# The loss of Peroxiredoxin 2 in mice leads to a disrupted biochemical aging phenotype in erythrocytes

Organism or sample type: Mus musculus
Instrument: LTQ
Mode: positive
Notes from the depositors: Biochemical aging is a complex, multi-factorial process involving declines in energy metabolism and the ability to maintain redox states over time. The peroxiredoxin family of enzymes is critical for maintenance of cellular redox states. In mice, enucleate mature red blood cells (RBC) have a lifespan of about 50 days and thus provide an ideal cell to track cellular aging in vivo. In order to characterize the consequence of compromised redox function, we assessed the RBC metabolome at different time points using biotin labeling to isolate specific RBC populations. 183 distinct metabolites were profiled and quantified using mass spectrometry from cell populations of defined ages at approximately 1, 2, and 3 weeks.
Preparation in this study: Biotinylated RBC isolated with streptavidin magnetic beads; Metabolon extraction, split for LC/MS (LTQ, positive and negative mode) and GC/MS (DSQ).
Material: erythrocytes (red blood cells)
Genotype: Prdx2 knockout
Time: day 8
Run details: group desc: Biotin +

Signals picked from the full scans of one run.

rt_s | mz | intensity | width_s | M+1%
32 | 151.0 | 1.3e5 | 4 | -
32 | 105.0 | 1.0e5 | 4 | 12
32 | 119.0 | 7.3e4 | 4 | 17
34 | 147.1 | 1.8e5 | 3 | 9
35 | 146.2 | 8.4e4 | 6 | -
36 | 446.7 | 1.1e5 | 4 | -
37 | 666.6 | 8.1e4 | 4 | -
38 | 168.9 | 2.3e5 | 3 | -
38 | 682.5 | 1.0e5 | 4 | 23
38 | 462.7 | 2.0e5 | 4 | 13
38 | 546.6 | 1.6e5 | 4 | 10
38 | 598.6 | 1.1e5 | 4 | -
38 | 698.5 | 1.0e5 | 3 | 23
38 | 714.4 | 8.0e4 | 3 | 20
38 | 514.7 | 7.8e4 | 4 | -
38 | 107.0 | 7.7e5 | 4 | 3
38 | 190.9 | 5.8e5 | 3 | 4
38 | 123.0 | 3.9e5 | 3 | -
38 | 242.9 | 3.6e5 | 4 | -
38 | 326.7 | 3.4e5 | 4 | 7
38 | 258.9 | 3.2e5 | 3 | 5
38 | 310.8 | 2.6e5 | 4 | 8
38 | 227.0 | 2.2e5 | 4 | -
38 | 342.7 | 2.2e5 | 3 | 7
38 | 152.9 | 2.1e5 | 3 | -
38 | 478.7 | 2.1e5 | 3 | 10
38 | 159.0 | 2.0e5 | 5 | -
38 | 410.7 | 1.8e5 | 3 | -
38 | 274.9 | 1.6e5 | 3 | 8
38 | 614.6 | 1.6e5 | 4 | 12
38 | 206.9 | 1.4e5 | 3 | 21
38 | 562.6 | 1.3e5 | 3 | 15
38 | 530.6 | 1.3e5 | 4 | 15
38 | 494.6 | 1.3e5 | 3 | 10
38 | 630.6 | 1.3e5 | 3 | 16
38 | 378.8 | 1.2e5 | 4 | -
38 | 766.5 | 9.7e4 | 3 | 28
38 | 646.5 | 8.7e4 | 2 | 19
38 | 750.5 | 8.2e4 | 4 | 20
38 | 426.6 | 8.0e4 | 3 | -
38 | 358.7 | 7.7e4 | 3 | -
38 | 125.0 | 7.1e4 | 3 | -
39 | 189.2 | 1.8e6 | 2 | 15
39 | 175.0 | 5.7e5 | 3 | 7
39 | 294.9 | 1.0e5 | 5 | -
39 | 211.2 | 6.9e4 | 2 | -
39 | 104.1 | 1.7e6 | 1 | 6
40 | 147.1 | 9.8e5 | 2 | 16
40 | 210.1 | 3.1e5 | 2 | -
40 | 226.1 | 1.8e5 | 2 | -
40 | 99.2 | 7.0e4 | 4 | -
41 | 285.8 | 1.1e6 | 3 | 8
41 | 258.1 | 2.9e5 | 2 | -
41 | 397.0 | 9.8e4 | 3 | 17
41 | 205.1 | 4.8e5 | 3 | 9
41 | 170.1 | 3.9e5 | 2 | 21
41 | 357.0 | 2.8e5 | 2 | 24
41 | 202.0 | 2.0e5 | 2 | -
41 | 356.2 | 1.2e5 | 2 | -
41 | 162.2 | 1.1e5 | 2 | -
41 | 374.9 | 7.4e4 | 2 | 20
42 | 339.1 | 1.4e5 | 2 | 20
42 | 152.2 | 1.3e5 | 3 | -
42 | 118.1 | 4.4e5 | 2 | 11
42 | 176.1 | 2.0e5 | 2 | 10
42 | 185.1 | 7.6e4 | 7 | -
42 | 279.0 | 7.2e4 | 5 | 22
44 | 146.1 | 1.3e5 | 2 | -
44 | 132.1 | 3.8e5 | 2 | 11
46 | 116.1 | 2.8e5 | 2 | -
47 | 457.1 | 1.6e5 | 2 | 23
48 | 230.1 | 2.1e5 | 3 | -
50 | 335.1 | 6.9e4 | 2 | -
54 | 160.1 | 5.2e5 | 2 | 11
61 | 118.1 | 1.4e5 | 2 | -
63 | 204.1 | 1.4e6 | 2 | 12
65 | 170.1 | 9.0e6 | 2 | 8
65 | 338.8 | 3.0e5 | 2 | 18
66 | 348.1 | 3.7e5 | 2 | 15
67 | 303.9 | 1.3e5 | 2 | -
68 | 153.0 | 2.4e7 | 2 | 6
68 | 305.0 | 3.7e5 | 3 | 16
68 | 338.0 | 2.1e5 | 2 | 20
68 | 150.1 | 4.6e5 | 2 | -
68 | 151.2 | 1.3e5 | 3 | -
70 | 308.1 | 9.2e6 | 2 | 13
70 | 614.8 | 5.7e5 | 1 | 24
70 | 921.7 | 1.1e5 | 1 | -
70 | 114.2 | 1.1e5 | 2 | -
70 | 123.1 | 5.5e5 | 2 | -
71 | 137.1 | 2.6e5 | 2 | 8
75 | 664.0 | 1.3e6 | 2 | 25
75 | 262.2 | 1.6e5 | 2 | 18
75 | 383.2 | 8.9e4 | 2 | 24
76 | 202.1 | 8.1e4 | 2 | 17
78 | 124.1 | 1.0e6 | 2 | 6
78 | 360.1 | 8.7e4 | 2 | 19
78 | 129.1 | 7.7e4 | 3 | -
78 | 107.1 | 5.5e5 | 3 | 4
78 | 290.1 | 3.6e5 | 2 | 12
78 | 138.9 | 3.1e5 | 3 | 7
79 | 130.1 | 8.1e4 | 2 | -
81 | 370.9 | 9.8e4 | 2 | 20
81 | 307.2 | 1.3e7 | 1 | 13
81 | 186.1 | 9.3e6 | 1 | 10
81 | 613.1 | 5.3e6 | 1 | 25
81 | 185.2 | 4.6e5 | 2 | -
81 | 919.0 | 2.9e5 | 1 | -
84 | 395.1 | 1.9e5 | 4 | 29
87 | 132.1 | 8.9e4 | 2 | -
90 | 138.2 | 8.6e4 | 2 | -
91 | 135.1 | 3.0e7 | 2 | 7
91 | 268.8 | 9.4e5 | 2 | 13
91 | 132.2 | 2.8e5 | 2 | 18
93 | 126.1 | 7.6e4 | 2 | -
97 | 169.1 | 1.0e5 | 4 | -
99 | 336.9 | 7.3e4 | 2 | 13
99 | 182.1 | 8.6e4 | 2 | -
100 | 168.1 | 8.7e4 | 11 | -
100 | 100.1 | 7.0e4 | 2 | -
111 | 174.1 | 2.1e7 | 2 | 9
111 | 347.0 | 5.3e5 | 2 | 22
111 | 346.4 | 2.9e5 | 2 | -
112 | 173.3 | 1.5e6 | 2 | -
112 | 172.3 | 1.1e5 | 2 | -
112 | 247.1 | 1.6e5 | 2 | 11
113 | 166.1 | 1.2e5 | 2 | -
119 | 226.0 | 1.2e5 | 2 | 14
119 | 531.1 | 1.1e5 | 2 | 17
119 | 231.1 | 7.5e4 | 2 | -
119 | 212.0 | 9.7e4 | 9 | -
119 | 195.1 | 7.7e4 | 21 | -
121 | 195.9 | 1.1e5 | 65 | -
123 | 220.1 | 1.2e5 | 2 | 15
133 | 210.1 | 1.6e7 | 2 | 13
133 | 419.0 | 7.3e5 | 2 | 31
133 | 418.3 | 3.2e5 | 1 | -
136 | 270.0 | 1.5e5 | 2 | 14
138 | 130.2 | 7.7e5 | 8 | 10
149 | 114.1 | 2.4e5 | 2 | 11
150 | 314.1 | 1.4e5 | 2 | 21
154 | 197.0 | 4.5e5 | 2 | -
154 | 198.1 | 1.4e5 | 2 | -
156 | 192.1 | 1.1e5 | 2 | 17
156 | 360.0 | 7.8e4 | 1 | 23
156 | 169.1 | 2.7e6 | 2 | -
156 | 170.1 | 6.5e5 | 2 | 14
156 | 168.2 | 4.5e5 | 2 | -
156 | 191.1 | 3.4e5 | 2 | -
156 | 187.0 | 2.5e5 | 3 | 15
156 | 359.0 | 1.6e5 | 1 | -
157 | 185.1 | 9.6e6 | 2 | 11
157 | 368.8 | 1.8e6 | 2 | 18
157 | 207.1 | 5.8e5 | 2 | 12
157 | 390.9 | 4.5e5 | 2 | 16
157 | 201.3 | 4.5e5 | 2 | -
157 | 385.4 | 1.8e5 | 2 | 18
157 | 456.4 | 1.1e5 | 3 | -
157 | 606.0 | 1.0e5 | 2 | 39
158 | 201.9 | 1.3e6 | 2 | 14
158 | 368.0 | 5.1e5 | 2 | -
158 | 390.1 | 1.0e5 | 2 | -
159 | 457.1 | 3.8e5 | 3 | 44
162 | 358.1 | 1.2e5 | 2 | 19
165 | 200.1 | 3.8e7 | 2 | 10
165 | 202.0 | 1.2e7 | 2 | 10
165 | 398.7 | 5.1e5 | 2 | -
165 | 400.7 | 4.0e5 | 2 | 21
165 | 398.1 | 1.1e5 | 2 | -
165 | 593.6 | 8.0e4 | 3 | -
172 | 402.2 | 9.1e4 | 2 | 22
178 | 244.0 | 9.1e6 | 2 | 12
178 | 246.0 | 8.9e6 | 2 | 9
178 | 488.5 | 1.3e5 | 2 | 25
178 | 490.6 | 7.2e4 | 2 | 9
180 | 197.1 | 3.1e5 | 2 | -
180 | 196.0 | 3.0e5 | 2 | -
180 | 198.1 | 1.1e5 | 3 | -
180 | 432.2 | 7.1e4 | 2 | -
186 | 299.1 | 7.7e5 | 2 | 17
186 | 561.1 | 1.9e5 | 3 | 26
186 | 563.1 | 8.6e4 | 3 | 20
191 | 454.9 | 6.1e5 | 2 | 21
191 | 561.1 | 1.6e5 | 2 | 35
191 | 449.7 | 1.6e5 | 2 | 22
191 | 563.1 | 8.2e4 | 2 | 19
191 | 234.0 | 5.9e6 | 2 | 10
191 | 217.1 | 2.4e6 | 2 | 10
191 | 239.1 | 5.6e5 | 2 | 10
191 | 449.0 | 9.4e4 | 2 | -
191 | 139.2 | 7.9e4 | 3 | 13
195 | 442.0 | 5.4e5 | 2 | 35
196 | 327.0 | 2.7e5 | 2 | 20
204 | 151.1 | 4.3e6 | 2 | 17
204 | 173.0 | 1.9e5 | 2 | -
205 | 150.2 | 3.8e5 | 2 | -
213 | 166.1 | 1.6e5 | 2 | -
213 | 204.1 | 5.3e5 | 2 | 18
213 | 446.9 | 9.9e4 | 3 | 39
213 | 417.2 | 8.4e4 | 3 | -
